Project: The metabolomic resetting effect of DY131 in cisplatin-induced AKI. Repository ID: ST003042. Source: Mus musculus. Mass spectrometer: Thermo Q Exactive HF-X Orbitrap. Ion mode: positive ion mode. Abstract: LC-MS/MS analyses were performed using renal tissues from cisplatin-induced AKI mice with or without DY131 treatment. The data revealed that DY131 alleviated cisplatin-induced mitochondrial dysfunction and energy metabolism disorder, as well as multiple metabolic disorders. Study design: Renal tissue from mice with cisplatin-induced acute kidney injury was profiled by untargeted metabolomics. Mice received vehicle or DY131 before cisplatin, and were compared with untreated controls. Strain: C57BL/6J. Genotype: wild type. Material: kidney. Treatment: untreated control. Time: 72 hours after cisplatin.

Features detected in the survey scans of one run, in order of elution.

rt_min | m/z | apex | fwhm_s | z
1.32 | 81.0 | 1.1e5 | 12 | -
1.32 | 82.1 | 7.7e4 | 7 | -
1.34 | 171.1 | 1.7e5 | 19 | -
1.35 | 127.1 | 1.4e5 | 34 | -
1.35 | 94.1 | 9.1e4 | 17 | -
1.37 | 304.3 | 1.0e5 | 9 | -
1.38 | 140.1 | 2.2e5 | 20 | -
1.38 | 857.6 | 8.9e4 | 7 | -
1.40 | 99.1 | 2.0e5 | 10 | -
1.40 | 164.1 | 7.9e4 | 9 | -
1.41 | 84.1 | 1.8e5 | 8 | -
1.44 | 385.3 | 1.1e5 | 28 | -
1.44 | 137.1 | 8.4e4 | 9 | -
1.46 | 726.5 | 1.6e5 | 9 | -
1.46 | 224.1 | 7.9e4 | 23 | -
1.47 | 90.1 | 1.7e5 | 10 | -
1.49 | 191.1 | 7.5e4 | 6 | -
1.50 | 98.1 | 7.9e4 | 10 | -
1.53 | 168.1 | 1.2e5 | 17 | -
1.53 | 628.5 | 8.1e4 | 22 | -
1.55 | 90.0 | 1.4e5 | 4 | -
1.55 | 626.5 | 9.2e4 | 24 | -
1.56 | 97.0 | 2.8e5 | 9 | -
1.56 | 738.5 | 2.1e5 | 22 | -
1.61 | 359.1 | 1.1e5 | 8 | -
1.61 | 131.1 | 1.1e5 | 10 | -
1.61 | 132.1 | 8.1e4 | 11 | -
1.62 | 140.1 | 3.1e5 | 24 | -
1.62 | 99.1 | 2.8e5 | 19 | -
1.62 | 813.6 | 2.6e5 | 6 | -
1.62 | 81.0 | 1.4e5 | 9 | -
1.64 | 169.1 | 1.5e5 | 13 | -
1.64 | 162.1 | 1.3e5 | 14 | -
1.64 | 199.1 | 7.0e4 | 17 | -
1.64 | 143.1 | 5.7e4 | 6 | -
1.65 | 82.1 | 6.5e4 | 7 | -
1.67 | 171.1 | 1.7e5 | 9 | -
1.68 | 296.1 | 1.6e5 | 12 | -
1.68 | 89.1 | 1.1e5 | 32 | -
1.70 | 85.1 | 1.3e5 | 14 | -
1.71 | 779.6 | 3.1e5 | 17 | -
1.71 | 172.1 | 1.3e5 | 5 | -
1.71 | 88.1 | 1.3e5 | 7 | -
1.73 | 256.3 | 3.0e5 | 18 | -
1.76 | 150.1 | 1.8e5 | 9 | -
1.76 | 90.1 | 1.5e5 | 19 | -
1.76 | 198.1 | 8.0e4 | 23 | -
1.76 | 207.2 | 5.3e4 | 8 | -
1.76 | 71.0 | 3.9e4 | 9 | -
1.77 | 371.2 | 1.3e5 | 10 | -
1.77 | 116.1 | 8.5e4 | 7 | -
1.77 | 180.1 | 6.7e4 | 8 | -
1.79 | 94.1 | 1.2e5 | 56 | -
1.79 | 385.3 | 8.7e4 | 18 | -
1.80 | 770.6 | 3.1e5 | 14 | -
1.80 | 89.1 | 1.2e5 | 10 | -
1.80 | 224.1 | 7.1e4 | 16 | -
1.87 | 738.5 | 2.7e5 | 10 | -
1.87 | 777.6 | 9.2e4 | 9 | -
1.87 | 137.0 | 7.7e4 | 7 | -
1.88 | 773.5 | 1.2e5 | 8 | -
1.90 | 198.1 | 8.3e4 | 38 | -
1.93 | 625.5 | 1.4e5 | 71 | -
1.93 | 623.5 | 1.2e5 | 27 | -
1.94 | 120.1 | 1.3e5 | 38 | -
1.94 | 207.1 | 9.3e4 | 7 | -
1.96 | 813.6 | 2.7e5 | 8 | -
1.96 | 116.1 | 7.5e4 | 8 | -
1.96 | 81.0 | 7.4e4 | 11 | -
1.96 | 118.1 | 7.1e4 | 12 | -
1.96 | 96.0 | 6.0e4 | 6 | -
1.97 | 97.0 | 2.6e5 | 32 | -
1.97 | 144.1 | 1.7e5 | 46 | -
1.97 | 95.1 | 1.1e5 | 13 | -
1.97 | 626.5 | 7.1e4 | 22 | -
2.00 | 113.1 | 2.4e5 | 12 | -
2.00 | 89.1 | 1.0e5 | 15 | -
2.00 | 624.5 | 7.1e4 | 9 | -
2.00 | 227.1 | 5.1e4 | 7 | -
2.02 | 80.0 | 5.6e4 | 25 | -
2.03 | 272.3 | 1.9e5 | 3 | -
2.03 | 100.1 | 1.1e5 | 30 | -
2.05 | 232.1 | 1.4e5 | 16 | -
2.05 | 726.5 | 1.0e5 | 9 | -
2.05 | 236.1 | 4.8e4 | 10 | -
2.06 | 88.1 | 1.1e5 | 15 | -
2.06 | 241.1 | 8.1e4 | 9 | -
2.06 | 224.1 | 5.3e4 | 10 | -
2.08 | 600.5 | 1.0e5 | 19 | -
2.11 | 166.0 | 1.4e5 | 16 | -
2.12 | 738.5 | 3.0e5 | 15 | -
2.12 | 74.1 | 2.0e5 | 34 | -
2.12 | 141.1 | 6.1e4 | 12 | -
2.14 | 302.3 | 1.6e5 | 4 | -
2.14 | 196.1 | 3.8e4 | 5 | -
2.15 | 601.5 | 7.3e4 | 5 | -
2.17 | 167.1 | 2.8e5 | 14 | 1
2.18 | 140.1 | 2.5e5 | 18 | -
2.18 | 813.6 | 2.3e5 | 13 | -
2.18 | 97.0 | 2.1e5 | 5 | -
2.18 | 139.1 | 7.5e4 | 55 | -
2.20 | 628.5 | 1.1e5 | 55 | -
2.20 | 155.1 | 5.0e4 | 21 | -
2.20 | 236.1 | 4.4e4 | 27 | -
2.21 | 148.1 | 4.3e4 | 8 | -
2.23 | 244.1 | 2.2e5 | 15 | -
2.23 | 170.1 | 4.3e4 | 6 | -
2.24 | 97.0 | 2.3e5 | 10 | -
2.24 | 702.5 | 6.5e4 | 16 | -
2.24 | 700.5 | 5.7e4 | 13 | -
2.26 | 599.5 | 1.8e5 | 45 | -
2.26 | 754.5 | 1.6e5 | 17 | -
2.26 | 80.0 | 6.1e4 | 14 | -
2.27 | 771.6 | 8.4e4 | 13 | -
2.27 | 187.1 | 5.1e4 | 23 | -
2.30 | 90.1 | 2.0e5 | 25 | -
2.30 | 822.6 | 6.7e4 | 14 | -
2.30 | 228.2 | 3.5e4 | 21 | -
2.32 | 177.1 | 2.4e5 | 5 | -
2.32 | 211.1 | 2.1e5 | 13 | -
2.32 | 160.1 | 1.4e5 | 13 | -
2.32 | 207.2 | 8.9e4 | 36 | -
2.32 | 310.2 | 5.1e4 | 6 | -
2.33 | 738.5 | 2.1e5 | 4 | -
2.33 | 138.1 | 1.8e5 | 40 | -
2.33 | 100.1 | 1.5e5 | 43 | -
2.33 | 194.2 | 1.2e5 | 35 | -
2.33 | 719.6 | 8.5e4 | 15 | -
2.33 | 218.1 | 6.3e4 | 19 | -
2.35 | 201.0 | 5.1e4 | 4 | -
2.35 | 152.1 | 4.8e4 | 19 | -
2.35 | 536.2 | 3.3e4 | 10 | -
2.36 | 747.6 | 3.0e5 | 52 | -
2.36 | 140.1 | 2.5e5 | 6 | -
2.36 | 337.1 | 7.5e4 | 27 | -
2.36 | 226.1 | 4.4e4 | 26 | -
2.36 | 385.3 | 3.6e4 | 10 | -
2.38 | 718.6 | 2.1e5 | 39 | -
2.38 | 601.5 | 6.2e4 | 7 | -
2.38 | 146.1 | 4.9e4 | 7 | -
2.38 | 243.1 | 4.7e4 | 14 | -
2.38 | 332.3 | 4.6e4 | 6 | -
2.39 | 88.1 | 9.8e4 | 16 | -
2.44 | 212.1 | 2.5e5 | 8 | -
2.44 | 127.1 | 1.0e5 | 50 | -
2.44 | 116.1 | 7.3e4 | 25 | -
2.44 | 269.2 | 7.2e4 | 33 | -
2.44 | 175.1 | 5.2e4 | 5 | -
2.46 | 716.5 | 3.1e5 | 28 | 1
2.46 | 720.6 | 2.9e5 | 29 | 1
2.46 | 208.2 | 2.7e5 | 75 | -
2.46 | 704.5 | 1.1e5 | 16 | -
2.46 | 132.1 | 9.4e4 | 34 | -
2.46 | 260.1 | 8.3e4 | 11 | -
2.46 | 85.1 | 8.3e4 | 11 | -
2.46 | 199.2 | 7.1e4 | 26 | -
2.46 | 237.2 | 6.2e4 | 31 | -
2.46 | 310.2 | 5.9e4 | 7 | -
2.46 | 419.3 | 3.1e4 | 10 | -
2.47 | 235.1 | 1.3e5 | 10 | -
2.47 | 692.6 | 8.8e4 | 27 | -
2.47 | 242.1 | 2.9e4 | 8 | -
2.49 | 96.0 | 8.9e4 | 38 | -
2.49 | 360.3 | 6.3e4 | 11 | -
2.49 | 80.0 | 5.3e4 | 7 | -
2.49 | 223.1 | 4.1e4 | 16 | -
2.49 | 179.1 | 4.1e4 | 8 | -
2.49 | 195.1 | 3.5e4 | 13 | -
2.50 | 187.1 | 5.7e4 | 15 | -
2.50 | 168.1 | 4.1e4 | 15 | -
2.52 | 258.1 | 6.9e4 | 15 | -
2.52 | 183.1 | 3.1e4 | 5 | -
2.53 | 97.0 | 2.9e5 | 18 | -
2.53 | 159.1 | 1.5e5 | 24 | -
2.53 | 256.1 | 1.1e5 | 18 | -
2.53 | 303.1 | 1.1e5 | 25 | -
2.53 | 81.0 | 9.7e4 | 22 | -
2.53 | 180.1 | 9.1e4 | 14 | -
2.53 | 141.1 | 6.2e4 | 20 | -
2.53 | 250.1 | 4.0e4 | 13 | -
2.55 | 208.2 | 2.4e5 | 14 | 1
2.55 | 253.1 | 2.2e5 | 7 | 1
2.55 | 171.1 | 1.8e5 | 33 | -
2.55 | 160.1 | 1.5e5 | 15 | -
2.55 | 340.1 | 1.5e5 | 35 | -
2.55 | 98.1 | 9.4e4 | 66 | -
2.55 | 182.0 | 6.2e4 | 16 | -
2.55 | 323.1 | 5.1e4 | 16 | -
2.55 | 603.5 | 3.7e4 | 14 | -
2.56 | 169.1 | 2.3e5 | 36 | -
2.56 | 138.1 | 2.0e5 | 14 | -
2.56 | 326.1 | 2.0e5 | 23 | -
2.56 | 186.1 | 1.0e5 | 6 | -
2.56 | 173.1 | 8.5e4 | 5 | -
2.56 | 298.1 | 7.1e4 | 15 | -
2.56 | 310.2 | 6.5e4 | 8 | -
2.56 | 164.1 | 5.8e4 | 37 | -
2.56 | 148.1 | 5.7e4 | 11 | -
2.56 | 220.1 | 5.1e4 | 20 | -
2.56 | 272.1 | 4.9e4 | 5 | -
